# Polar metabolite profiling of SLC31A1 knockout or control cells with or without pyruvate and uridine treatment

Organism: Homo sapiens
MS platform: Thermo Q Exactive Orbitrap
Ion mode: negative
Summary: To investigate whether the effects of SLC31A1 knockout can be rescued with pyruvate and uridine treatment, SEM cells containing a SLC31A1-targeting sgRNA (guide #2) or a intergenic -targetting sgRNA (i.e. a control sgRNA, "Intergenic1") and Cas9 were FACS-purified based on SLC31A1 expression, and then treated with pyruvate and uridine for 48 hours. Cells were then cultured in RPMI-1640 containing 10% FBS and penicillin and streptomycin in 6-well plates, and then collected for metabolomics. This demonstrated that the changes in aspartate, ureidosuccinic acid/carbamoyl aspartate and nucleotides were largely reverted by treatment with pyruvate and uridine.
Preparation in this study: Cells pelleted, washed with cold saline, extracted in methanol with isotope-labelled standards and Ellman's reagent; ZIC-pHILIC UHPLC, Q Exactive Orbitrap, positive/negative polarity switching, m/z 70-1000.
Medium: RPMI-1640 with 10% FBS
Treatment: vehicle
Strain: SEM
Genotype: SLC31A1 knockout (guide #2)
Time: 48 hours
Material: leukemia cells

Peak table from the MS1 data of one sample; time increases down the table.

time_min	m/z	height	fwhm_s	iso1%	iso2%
1.50	98.509	7.7e4	6	-	-
1.53	748.534	3.5e5	9	-	-
1.53	265.148	2.3e5	8	-	-
1.53	279.233	1.3e5	7	-	-
1.53	434.309	1.2e5	8	-	-
1.54	297.153	6.8e5	7	27	-
1.54	485.992	2.3e5	10	-	-
1.54	269.249	2.0e5	6	-	-
1.54	328.287	1.5e5	7	-	-
1.54	309.985	1.3e5	8	-	-
1.54	697.296	7.6e4	5	-	-
1.55	265.029	1.2e6	9	13	-
1.55	275.979	9.3e5	9	-	-
1.55	276.988	8.6e5	9	18	-
1.55	766.547	7.7e5	44	50	18
1.55	420.034	5.8e5	9	-	-
1.55	764.530	5.2e5	12	46	-
1.55	224.003	4.8e5	9	-	-
1.55	722.517	4.7e5	18	58	-
1.55	750.551	4.3e5	49	48	-
1.55	447.136	3.8e5	10	-	-
1.55	284.260	3.3e5	10	-	-
1.55	312.291	3.0e5	9	-	-
1.55	305.019	2.8e5	9	-	-
1.55	94.114	2.5e5	6	-	-
1.55	290.991	2.2e5	7	-	-
1.55	108.003	1.6e5	6	-	-
1.55	506.979	1.4e5	11	-	-
1.55	862.561	1.4e5	9	-	-
1.55	363.978	1.4e5	9	-	-
1.55	416.948	1.2e5	6	-	-
1.55	154.994	1.2e5	6	-	-
1.55	311.296	1.1e5	9	-	-
1.55	282.280	1.0e5	9	-	-
1.55	289.980	9.6e4	7	-	-
1.55	94.996	8.3e4	6	-	-
1.55	288.016	7.4e4	11	-	-
1.57	281.249	7.3e5	9	21	-
1.57	410.979	2.1e5	7	-	-
1.57	423.233	1.8e5	12	-	-
1.57	316.011	1.1e5	10	-	-
1.57	279.164	1.0e5	9	-	-
1.57	180.013	6.7e5	12	-	-
1.57	259.984	5.7e5	7	-	-
1.57	870.593	5.0e5	28	-	-
1.57	391.025	4.2e5	8	-	-
1.57	868.578	3.7e5	22	68	-
1.57	842.563	3.5e5	18	-	-
1.57	168.966	3.4e5	9	-	-
1.57	185.969	3.1e5	12	-	-
1.57	241.217	2.8e5	6	-	-
1.57	798.254	2.7e5	9	-	-
1.57	742.543	2.7e5	47	-	-
1.57	257.990	2.6e5	6	-	-
1.57	422.766	2.6e5	8	-	-
1.57	105.751	2.2e5	10	-	-
1.57	122.991	2.1e5	12	-	-
1.57	94.753	2.1e5	12	-	-
1.57	337.013	2.0e5	9	-	-
1.57	866.562	1.8e5	10	-	-
1.57	738.512	1.4e5	10	-	-
1.57	248.582	1.3e5	9	-	-
1.57	154.985	1.1e5	12	-	-
1.57	253.217	1.0e5	18	-	-
1.57	373.992	9.4e4	3	-	-
1.57	289.024	8.6e4	9	-	-
1.59	260.993	5.8e5	9	17	-
1.59	378.967	4.5e5	10	-	-
1.59	388.061	1.6e5	9	-	-
1.59	536.505	9.3e4	8	-	-
1.59	306.026	8.3e4	9	-	-
1.59	229.987	7.2e4	11	-	-
1.60	408.981	8.4e5	9	25	-
1.60	212.003	4.4e5	13	-	-
1.60	227.202	3.7e5	15	22	-
1.60	844.578	2.9e5	18	-	-
1.60	365.991	2.8e5	10	-	-
1.60	383.000	2.4e5	8	-	-
1.60	366.983	2.3e5	9	-	-
1.60	274.003	2.1e5	7	-	-
1.60	304.066	2.0e5	8	-	-
1.60	334.002	1.8e5	7	-	-
1.60	179.017	1.7e5	13	-	-
1.60	150.015	1.5e5	9	-	-
1.60	318.998	1.3e5	10	-	-
1.60	265.158	1.2e5	6	-	-
1.60	182.028	1.1e5	12	-	-
1.60	854.599	1.0e5	22	-	-
1.60	241.072	1.0e5	4	-	-
1.60	271.228	9.3e4	4	-	-
1.60	230.995	9.3e4	8	-	-
1.60	278.983	9.2e4	8	-	-
1.60	297.244	7.9e4	8	-	-
1.60	143.071	7.6e4	10	-	-
1.60	225.010	7.5e4	8	-	-
1.62	393.022	2.0e5	6	-	-
1.62	341.061	1.3e5	9	-	-
1.62	239.129	1.2e5	6	-	-
1.62	698.563	8.2e4	12	-	-
1.62	248.080	5.2e5	12	-	-
1.62	199.171	3.2e5	41	-	-
1.62	205.160	2.1e5	12	-	-
1.62	332.975	1.6e5	3	-	-
1.62	892.577	1.4e5	10	-	-
1.62	210.041	1.3e5	37	-	-
1.62	806.561	1.2e5	27	-	-
1.62	213.186	1.2e5	10	-	-
1.62	277.145	1.2e5	7	-	-
1.62	269.212	1.2e5	6	-	-
1.62	112.987	1.0e5	6	-	-
1.62	778.570	1.0e5	19	-	-
1.62	724.529	7.5e4	6	-	-
1.64	309.171	7.5e5	9	19	-
1.64	239.060	1.5e5	15	-	-
1.64	233.155	1.2e5	8	-	-
1.65	846.594	1.1e6	32	48	-
1.65	792.545	9.4e5	21	48	-
1.65	818.560	5.4e5	25	51	-
1.65	871.597	2.7e5	28	-	-
1.65	896.608	1.7e5	13	29	-
1.65	843.567	1.5e5	15	-	-
1.65	845.581	1.5e5	16	-	-
1.65	269.140	1.2e5	9	-	-
1.65	528.274	1.0e5	10	-	-
1.65	816.545	9.2e4	6	-	-
1.65	146.025	8.9e4	33	-	-
1.65	353.975	8.3e4	11	-	-
1.65	616.475	7.6e4	13	-	-
1.65	873.611	7.4e4	9	-	-
1.67	820.576	1.4e6	40	53	19
1.67	761.552	1.2e5	9	51	-
1.67	699.501	7.2e4	15	-	-
1.70	153.031	1.1e5	49	-	-
1.70	211.134	8.8e4	10	-	-
1.70	185.112	7.4e4	9	-	-
1.70	112.987	7.3e4	6	-	-
1.72	763.567	6.5e5	24	47	20
1.72	794.555	2.3e5	15	-	-
1.72	209.095	1.8e5	27	-	-
1.72	860.617	1.8e5	18	44	-
1.72	894.592	1.4e5	21	-	-
1.75	498.290	1.4e5	9	-	-
1.75	172.958	8.3e4	9	-	-
1.77	289.102	3.1e5	24	-	-
1.77	112.988	1.4e5	6	-	-
1.77	168.984	8.7e4	16	-	-
1.77	480.310	8.5e4	10	-	-
1.79	584.359	1.5e5	12	36	-
1.80	888.573	9.1e4	24	-	-
1.80	149.010	8.3e4	7	-	-
1.80	774.550	7.8e4	9	-	-
1.80	194.045	7.3e4	30	-	-
1.82	872.607	1.6e5	42	-	-
1.82	806.597	1.2e5	33	-	-
1.82	760.520	9.5e4	18	-	-
1.82	179.056	9.3e4	13	-	-
1.82	71.014	8.9e4	13	-	-
1.82	221.082	7.4e4	6	-	-
1.84	266.032	1.1e5	12	-	-
1.84	150.015	8.0e4	16	-	-
1.86	423.235	9.7e4	7	-	-
1.87	425.004	6.3e5	7	-	-
1.87	135.030	3.9e5	6	-	-
1.87	458.971	2.0e5	14	-	-
1.87	503.973	1.6e5	21	34	-
1.87	379.205	1.4e5	21	-	-
1.87	383.008	1.2e5	21	-	-
1.87	790.550	1.1e5	9	-	-
1.87	639.902	9.6e4	14	-	-
1.87	863.571	9.1e4	9	-	-
1.87	551.959	8.6e4	19	-	-
1.87	873.611	8.4e4	18	-	-
1.87	154.985	8.3e4	19	-	-
1.89	456.973	3.7e5	22	-	-
1.89	349.978	2.3e5	20	-	-
1.89	350.015	1.7e5	20	-	-
1.89	423.074	1.3e5	7	-	-
1.89	229.017	1.0e5	11	-	-
1.89	848.010	1.0e6	19	58	-
1.89	226.007	1.5e5	10	-	-
1.89	850.615	1.2e5	30	-	-
1.89	154.997	1.2e5	16	-	-
1.89	416.948	1.0e5	17	-	-
1.89	422.759	9.7e4	6	-	-
1.89	154.002	9.1e4	15	-	-
1.89	156.001	8.5e4	12	-	-
1.89	236.484	8.4e4	7	-	-
1.89	776.564	7.8e4	24	-	-
1.89	851.006	7.7e4	10	-	-
1.89	795.563	7.3e4	6	-	-
1.92	257.981	2.5e5	3	-	-
1.92	352.982	1.4e5	19	-	-
1.92	378.806	1.1e5	6	-	-
1.92	96.009	8.0e4	39	-	-
1.92	199.983	7.7e4	36	-	-
1.92	213.186	7.2e4	16	-	-
1.94	482.255	9.3e4	38	-	-
1.94	848.609	5.8e5	52	-	-
1.94	745.562	1.4e5	30	-	-
1.94	258.008	1.2e5	16	-	-
1.94	112.988	1.1e5	7	-	-
1.94	251.483	1.1e5	12	-	-
1.94	457.975	9.9e4	24	-	-
1.94	211.134	9.0e4	13	-	-
1.94	699.501	7.2e4	3	-	-
1.97	354.963	1.4e5	13	-	-
1.97	226.181	8.1e4	13	-	-
1.99	171.139	6.9e5	39	12	-
1.99	744.558	2.3e5	40	-	-
1.99	422.973	2.3e5	9	-	-
1.99	185.155	1.5e5	37	-	-
1.99	716.528	1.2e5	34	-	-
1.99	378.815	8.8e4	8	-	-
1.99	591.945	8.0e4	12	-	-
2.02	192.049	1.5e6	28	10	-
2.02	232.044	4.7e5	21	11	-
2.02	212.012	2.4e5	13	-	-
2.02	770.060	1.4e5	18	-	-
2.02	226.006	1.1e5	7	-	-
2.02	84.009	7.5e4	6	-	-
2.02	757.101	7.5e4	7	-	-
2.02	143.071	7.5e4	16	-	-
2.02	336.012	7.4e4	6	-	-
2.02	185.082	7.3e4	25	-	-
2.02	183.139	7.3e4	13	-	-
2.04	138.002	2.0e5	30	-	-
2.04	379.027	1.6e5	12	-	-
2.04	172.958	9.9e4	16	-	-
2.04	214.009	9.5e4	15	-	-
2.04	316.041	7.6e4	10	-	-
2.04	198.954	7.6e4	13	-	-
2.04	199.134	7.3e4	25	-	-
2.04	790.550	7.2e4	12	-	-
2.06	333.092	1.0e6	28	23	-
2.06	323.035	1.8e5	11	-	-
2.07	143.108	9.7e5	25	-	-
2.07	279.045	4.5e5	16	16	-
2.07	165.041	3.7e5	37	-	-
2.07	209.009	2.9e5	18	-	-
2.07	378.023	1.8e5	15	-	-
2.07	254.052	1.4e5	10	-	-
2.07	221.082	1.2e5	12	-	-
2.07	123.015	8.8e4	21	-	-
2.07	348.047	8.5e4	9	-	-
2.07	226.008	8.4e4	4	-	-
2.07	168.984	7.7e4	16	-	-
2.09	393.982	1.5e5	19	-	-
2.09	423.020	1.2e5	6	-	-
2.09	752.561	8.1e4	16	-	-
2.11	242.176	9.7e5	28	-	-
2.11	457.054	3.9e5	12	21	-
2.11	272.063	2.5e5	12	16	-
2.11	268.073	2.3e5	16	27	-
2.11	413.064	8.0e4	18	-	-
2.12	302.061	1.1e6	22	14	5
2.12	135.056	6.0e5	6	-	-
2.12	197.996	2.0e5	18	-	-
2.12	448.307	1.1e5	21	-	-
2.12	272.050	1.0e5	11	-	-
2.12	135.971	7.6e4	18	-	-
2.14	347.054	3.0e5	22	-	-
2.14	570.041	2.0e5	11	-	-
2.14	295.898	1.8e5	15	-	-
2.14	179.056	1.2e5	7	-	-
2.14	112.987	1.2e5	15	-	-
2.14	185.119	9.3e4	18	-	-
2.14	184.035	8.0e4	12	-	-
2.16	243.180	1.3e5	16	-	-
2.16	649.989	1.3e5	17	-	-
2.17	129.092	8.4e5	21	-	-
2.17	647.991	7.9e5	15	-	-
2.17	178.983	2.3e5	17	-	-
2.17	96.970	1.4e5	42	-	-
2.17	561.971	8.0e4	13	-	-
2.17	285.995	7.2e4	14	-	-
2.19	849.613	2.6e5	42	-	-
2.19	182.038	1.5e5	16	-	-
2.19	178.928	1.4e5	9	-	-
2.19	163.052	7.5e4	6	-	-
2.19	137.941	7.3e4	9	-	-
2.22	129.056	9.5e5	4	-	-
2.22	215.960	9.8e4	8	-	-
2.22	185.112	9.6e4	30	-	-
2.22	154.088	7.6e4	42	-	-
2.24	199.976	1.5e6	11	-	-
2.24	126.996	1.0e6	15	-	-
2.24	213.964	7.2e5	15	-	-
2.24	182.046	5.0e5	15	-	-
2.24	201.973	4.6e5	11	-	-
2.24	135.030	4.4e5	18	-	-
2.24	648.986	4.4e5	15	-	-
2.24	178.984	4.1e5	14	-	-
2.24	236.002	4.0e5	12	-	-
2.24	503.982	3.7e5	9	19	-
2.24	141.983	3.4e5	15	-	-
2.24	148.987	2.7e5	10	-	-
2.24	277.029	2.7e5	14	21	-
2.24	118.030	2.1e5	26	-	-
2.24	228.161	1.7e5	9	-	-
2.24	199.010	1.5e5	9	-	-
2.24	185.987	1.1e5	24	-	-
2.24	163.077	1.1e5	24	-	-
2.24	206.004	1.1e5	8	-	-
2.24	120.995	1.0e5	7	-	-
2.24	279.992	9.2e4	11	-	-
2.24	207.012	9.1e4	12	-	-
2.24	192.999	8.8e4	6	-	-
2.24	150.998	8.8e4	7	-	-
2.24	201.114	7.6e4	36	-	-
2.24	443.039	7.4e4	9	-	-
2.24	440.955	7.3e4	8	-	-
2.27	125.988	1.4e6	12	6	31
2.27	197.013	4.0e5	9	-	-
2.27	128.993	3.5e5	15	-	-
2.27	192.013	2.6e5	12	-	-
2.27	148.988	2.6e5	9	-	-
2.27	148.945	1.4e5	15	-	-
2.27	111.020	1.4e5	46	-	-
2.27	312.996	1.2e5	11	-	-
2.27	144.111	1.1e5	22	-	-
2.27	527.034	8.3e4	11	-	-
2.27	318.985	8.2e4	12	-	-
2.29	515.982	1.0e5	8	-	-
2.29	518.051	8.9e4	9	41	-
2.29	115.076	1.1e6	14	-	-
2.29	171.103	2.5e5	33	-	-
2.29	109.041	1.7e5	59	-	-
2.29	150.999	1.5e5	18	-	-
2.29	200.979	1.4e5	11	-	-
2.29	183.103	1.4e5	12	-	-
2.29	253.047	1.3e5	8	-	-
2.29	136.040	1.2e5	40	-	-
2.29	214.145	1.0e5	6	-	-
2.29	284.050	9.2e4	25	-	-
2.29	71.014	9.1e4	25	-	-
2.29	232.024	8.9e4	6	-	-
2.29	254.698	7.7e4	3	-	-
2.31	385.035	1.1e5	14	-	-
2.32	151.051	1.1e6	14	-	-
2.32	475.111	9.7e5	7	19	4
2.32	661.058	6.7e5	8	32	15
2.32	136.054	5.8e5	15	-	-
2.32	107.061	5.3e5	11	-	-
2.32	133.041	5.0e5	12	-	-
2.32	177.031	3.9e5	24	-	-
2.32	179.000	3.6e5	21	-	-
2.32	137.024	2.9e5	9	-	-
2.32	497.093	2.8e5	9	22	5
2.32	259.034	1.7e5	20	-	-
2.32	172.958	1.7e5	9	-	-
2.32	157.087	1.6e5	18	-	-
2.32	257.981	1.5e5	3	-	-
2.32	130.051	1.3e5	72	-	-
2.32	173.119	1.2e5	24	-	-
2.32	117.046	1.2e5	12	-	-
2.32	382.984	1.1e5	9	-	-
2.32	229.023	1.1e5	21	-	-
2.32	146.025	1.1e5	30	-	-
2.32	105.046	1.1e5	11	-	-
2.32	112.040	9.9e4	20	-	-
2.32	222.015	7.8e4	17	-	-
2.32	90.035	7.2e4	6	-	-
2.34	135.014	2.1e5	8	-	-
2.34	135.049	1.8e5	9	-	-
2.34	202.109	1.4e5	12	-	-
2.34	789.553	8.3e4	8	-	-
2.34	396.034	8.3e4	24	-	-
2.34	187.098	7.7e4	17	-	-
2.34	163.985	7.5e4	14	-	-
2.34	145.051	7.2e4	6	-	-
2.37	381.982	7.2e5	14	-	-
2.37	182.987	3.2e5	12	-	-
2.37	135.098	3.1e5	9	-	-
2.37	483.023	2.3e5	30	-	-
2.37	124.003	2.1e5	60	-	-
2.37	166.985	1.7e5	39	-	-
2.37	149.042	1.6e5	12	-	-
2.37	413.942	1.3e5	15	-	-
2.37	153.023	1.0e5	21	-	-
2.37	584.111	8.3e4	8	-	-
2.37	398.970	7.4e4	8	-	-
2.37	168.984	7.3e4	14	-	-
2.39	419.004	9.6e4	24	17	-
2.39	148.946	1.8e5	17	-	-
2.39	178.929	1.7e5	8	-	-
2.39	222.971	9.2e4	3	-	-
2.42	347.018	1.2e5	23	9	-
2.42	112.988	1.0e5	12	-	-
2.42	168.013	8.8e4	30	-	-
2.42	196.007	8.3e4	18	-	-
2.42	87.045	8.2e4	15	-	-
2.42	131.035	8.2e4	20	-	-
2.42	346.981	7.9e4	35	-	-
2.42	116.014	7.8e4	8	-	-
2.42	185.082	7.6e4	11	-	-
2.44	147.057	7.5e5	27	9	-
2.44	135.098	1.5e5	17	-	-
2.44	212.002	1.2e5	17	-	-
2.44	166.015	1.1e5	84	-	-
2.44	140.035	1.0e5	15	-	-
